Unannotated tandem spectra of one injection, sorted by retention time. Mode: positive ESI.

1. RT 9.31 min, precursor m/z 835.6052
835.6028,6
833.5861,22
832.5820,41
831.5704,5
775.5169,4
774.5128,13
773.5097,26
772.4969,4
651.5284,6
650.5211,16
649.5166,28
648.5059,8
647.4964,2
628.5405,3
627.5349,7
626.5311,2
489.2389,2
341.3017,2
262.0500,1
207.9969,2
186.0773,2
185.0773,5
184.0729,100
164.9911,3
147.9857,2
146.9813,26
125.0008,1
86.0969,3

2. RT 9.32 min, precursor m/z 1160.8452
832.5854,4
808.5720,4
805.5562,10
804.5539,20
784.5842,4
783.5690,19
782.5687,48
781.5563,36
780.5532,100
760.5790,4
759.5740,5
758.5695,9
757.5633,4
756.5490,12
755.5409,7
754.5381,17
745.4792,6
724.4947,4
723.4867,10
722.4854,9
721.4778,21
599.4994,4
598.4867,6
597.4866,11
575.5019,4
184.0730,50
146.9812,22
86.0976,8

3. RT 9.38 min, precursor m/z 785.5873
785.5873,2
783.5703,11
782.5664,20
781.5562,2
729.4846,2
725.5009,2
724.4988,5
723.4929,11
722.4838,2
601.5074,1
600.5048,5
599.5002,10
598.4903,3
597.4844,1
578.5218,3
577.5184,7
576.5082,2
186.0778,1
185.0758,6
184.0731,100
164.9918,2
146.9815,25
124.9997,2
86.0966,4

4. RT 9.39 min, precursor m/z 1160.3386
808.5732,4
807.5751,5
806.5646,8
804.5538,7
784.5646,5
783.5671,17
782.5672,40
781.5574,41
780.5521,100
780.4645,4
759.5739,6
758.5712,9
757.5570,4
756.5521,7
754.5367,8
724.5000,3
723.4921,9
722.4830,11
721.4801,23
695.4665,3
599.4958,4
598.4888,8
597.4855,13
575.5040,4
185.0757,4
184.0729,50
146.9810,17
86.0966,5

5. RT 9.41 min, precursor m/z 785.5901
785.5883,3
783.5716,13
782.5669,25
781.5581,3
780.5510,1
729.4854,3
725.4986,1
724.4968,6
723.4932,13
722.4838,2
601.5083,1
600.5055,4
599.4993,12
598.4882,2
597.4845,1
578.5219,3
577.5188,7
576.5061,2
186.0773,1
185.0759,6
184.0731,100
164.9918,2
146.9815,23
124.9992,1
86.0973,3

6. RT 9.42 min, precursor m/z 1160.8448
808.5800,4
807.5793,4
806.5721,9
804.5556,7
788.5598,4
784.5806,9
783.5732,13
782.5675,43
781.5565,44
780.5526,100
760.5802,4
759.5722,4
758.5696,7
757.5518,3
756.5500,4
754.5391,8
745.4772,3
724.4938,3
723.4915,9
722.4850,11
721.4778,24
599.5036,3
598.4927,5
597.4847,11
575.5093,3
184.0732,42
146.9812,23
86.0978,4

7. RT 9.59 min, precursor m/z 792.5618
790.5421,20
789.5629,20
782.5657,13
781.5565,14
780.5510,36
748.5014,13
747.4932,24
731.4921,8
730.4882,28
729.4847,9
723.4881,7
722.4893,9
721.4803,23
649.5143,15
627.5355,8
625.5163,7
624.5096,9
623.5024,21
606.4966,9
598.4889,10
597.4850,21
575.5099,8
185.0765,7
184.0728,100
164.9937,8
164.0075,15
146.9815,87
86.0971,12

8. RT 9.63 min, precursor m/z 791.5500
791.5464,7
789.5591,19
788.5586,32
782.5665,7
781.5556,11
780.5540,22
748.4983,6
747.4942,18
731.4930,8
730.4886,20
729.4836,39
722.4803,5
721.4791,12
650.5211,7
649.5182,15
623.4996,10
606.4955,5
605.4921,12
601.5177,6
597.4836,16
575.5032,7
279.2672,6
185.0759,10
184.0731,100
164.9925,6
164.0077,16
146.9811,70
86.0966,10

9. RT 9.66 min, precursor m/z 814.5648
814.5765,14
812.6129,4
812.5229,11
811.6055,8
810.5916,4
806.5722,3
782.5645,4
781.5563,4
780.5535,12
757.5166,3
756.5058,7
755.5000,25
748.5016,2
721.4792,3
635.5022,2
632.5112,4
631.5090,6
628.5419,5
627.5357,8
609.5206,3
597.4936,4
575.5058,2
207.9991,4
185.0746,10
184.0732,100
164.9909,2
146.9814,25
86.0975,5

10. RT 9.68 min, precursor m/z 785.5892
785.5889,3
783.5686,6
782.5652,12
781.5580,2
780.5535,1
730.4842,1
729.4855,4
724.4969,4
723.4932,7
722.4852,2
600.5040,3
599.4997,7
598.4898,2
578.5203,1
577.5177,4
185.0763,5
184.0728,100
164.9920,2
146.9813,16
124.9996,2
86.0971,3

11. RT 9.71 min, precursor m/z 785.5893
785.5885,3
783.5699,5
782.5657,11
781.5538,2
730.4883,1
729.4835,4
724.4970,3
723.4913,7
722.4838,2
600.5046,3
599.5005,6
598.4897,2
578.5200,2
577.5181,4
576.5084,1
185.0758,5
184.0730,100
164.9920,2
146.9813,16
124.9989,2
86.0974,2

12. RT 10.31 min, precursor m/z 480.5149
480.5201,100
478.5330,13
478.4861,7
256.2637,6
158.9634,5

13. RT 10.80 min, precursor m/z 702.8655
699.6635,2
430.9124,6
362.9278,16
339.2902,3
314.2977,2
294.9414,7
265.9597,3
227.9560,3
226.9508,100
158.9644,22
90.9769,6

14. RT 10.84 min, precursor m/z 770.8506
498.9035,4
430.9135,15
362.9276,21
294.9393,8
265.9617,4
243.9414,3
227.9557,5
226.9513,100
184.0715,17
158.9624,18
129.9863,5
90.9788,3

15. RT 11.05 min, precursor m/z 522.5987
522.5976,100
270.3142,4

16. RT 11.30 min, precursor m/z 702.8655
430.9132,7
362.9270,14
339.2846,2
294.9381,6
265.9635,3
227.9536,4
226.9512,100
158.9639,28
129.9873,2
90.9774,8

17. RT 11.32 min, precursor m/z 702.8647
430.9105,5
362.9243,12
294.9387,5
265.9593,2
228.9541,1
227.9541,4
226.9506,100
226.9012,2
159.9658,1
158.9640,21
90.9771,5

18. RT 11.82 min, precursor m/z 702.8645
430.9141,6
362.9256,17
312.2987,1
294.9392,6
265.9563,2
227.9529,5
226.9513,100
158.9646,22
158.9372,1
129.9872,3
90.9764,10

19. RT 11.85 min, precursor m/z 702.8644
430.9114,4
363.9312,2
362.9250,15
313.3058,1
294.9382,5
265.9595,2
227.9556,4
226.9506,100
226.8669,1
158.9638,25
158.9388,1
129.9827,1
90.9766,7

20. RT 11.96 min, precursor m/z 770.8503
430.9156,13
364.9308,2
362.9264,25
294.9372,7
265.9612,4
228.9576,3
227.9561,4
226.9511,100
184.0745,7
158.9643,19
90.9750,4

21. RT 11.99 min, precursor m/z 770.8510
498.9004,2
430.9143,11
362.9255,20
294.9392,9
265.9640,4
227.9547,3
226.9511,100
226.8972,2
184.0731,11
158.9626,16
146.9822,2
129.9858,2
90.9756,7

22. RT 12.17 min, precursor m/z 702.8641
430.9146,6
362.9263,18
339.2897,2
294.9387,5
228.9548,2
227.9544,3
226.9509,100
184.0730,3
158.9641,20
90.9768,6

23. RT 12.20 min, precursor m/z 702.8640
430.9115,4
362.9267,12
339.2889,4
312.2998,2
294.9369,4
288.9207,6
228.9556,1
227.9552,3
226.9508,100
220.9308,3
184.0730,9
158.9632,22
90.9765,8

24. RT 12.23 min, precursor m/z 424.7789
390.2404,5
389.2365,11
380.8969,10
372.2307,6
371.2248,19
362.2068,9
361.2048,47
359.2479,6
344.1988,18
343.1948,72
331.2155,8
268.9502,14
266.9088,6
250.9380,100
232.9269,47
222.9448,12
214.9179,28
204.9333,7
194.9463,8
186.9220,6
184.0714,10
181.0251,7
176.9375,8
163.0145,17
158.9276,10
125.0002,12
86.0975,12
84.9611,6

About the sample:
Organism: Mus musculus
MS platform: impact
Preparation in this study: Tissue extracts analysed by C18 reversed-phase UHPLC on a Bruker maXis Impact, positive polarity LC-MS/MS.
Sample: method: C18 RP-UHPLC positive maXis Impact; material: vagina; treatment: GBS colonization
